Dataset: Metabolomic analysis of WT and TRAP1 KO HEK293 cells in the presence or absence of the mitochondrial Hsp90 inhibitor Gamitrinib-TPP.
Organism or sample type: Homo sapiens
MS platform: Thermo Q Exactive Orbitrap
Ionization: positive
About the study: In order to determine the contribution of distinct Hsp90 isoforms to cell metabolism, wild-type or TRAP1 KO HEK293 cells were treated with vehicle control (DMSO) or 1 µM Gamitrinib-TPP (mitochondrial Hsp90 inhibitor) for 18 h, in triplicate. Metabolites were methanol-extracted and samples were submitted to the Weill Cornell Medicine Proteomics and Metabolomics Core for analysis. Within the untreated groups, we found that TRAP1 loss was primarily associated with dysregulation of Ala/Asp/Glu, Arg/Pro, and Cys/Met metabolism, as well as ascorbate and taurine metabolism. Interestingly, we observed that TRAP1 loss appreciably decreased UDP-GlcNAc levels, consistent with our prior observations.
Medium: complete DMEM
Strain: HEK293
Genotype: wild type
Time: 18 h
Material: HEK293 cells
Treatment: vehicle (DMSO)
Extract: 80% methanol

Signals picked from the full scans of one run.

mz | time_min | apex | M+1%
243.135 | 21.08 | 8.9e4 | -
235.166 | 21.08 | 8.6e4 | -
224.150 | 21.08 | 8.5e4 | -
156.138 | 21.08 | 8.3e4 | -
131.045 | 21.08 | 8.3e4 | -
187.119 | 21.08 | 7.9e4 | -
147.066 | 21.08 | 7.9e4 | -
145.134 | 21.08 | 7.1e4 | -
183.160 | 21.08 | 6.8e4 | -
185.117 | 21.08 | 6.7e4 | -
116.107 | 21.10 | 2.6e5 | -
76.039 | 21.10 | 2.6e5 | -
133.061 | 21.10 | 2.1e5 | -
97.040 | 21.10 | 1.9e5 | -
164.093 | 21.10 | 1.8e5 | -
118.050 | 21.10 | 1.8e5 | -
155.082 | 21.10 | 1.6e5 | -
157.061 | 21.10 | 1.6e5 | -
124.101 | 21.10 | 1.6e5 | -
152.101 | 21.10 | 1.5e5 | -
164.082 | 21.10 | 1.5e5 | -
195.124 | 21.10 | 1.4e5 | -
145.061 | 21.10 | 1.4e5 | -
71.060 | 21.10 | 1.4e5 | -
195.088 | 21.10 | 1.3e5 | -
172.072 | 21.10 | 1.3e5 | -
137.071 | 21.10 | 1.2e5 | -
72.044 | 21.10 | 1.1e5 | -
109.101 | 21.10 | 1.0e5 | -
217.120 | 21.10 | 9.9e4 | -
186.087 | 21.10 | 9.1e4 | -
146.129 | 21.10 | 8.6e4 | -
86.072 | 21.10 | 8.4e4 | -
141.127 | 21.10 | 8.2e4 | -
129.054 | 21.10 | 7.4e4 | -
200.093 | 21.10 | 7.3e4 | -
236.113 | 21.10 | 7.3e4 | -
131.070 | 21.10 | 6.9e4 | -
213.098 | 21.10 | 6.5e4 | -
112.039 | 21.10 | 6.3e4 | -
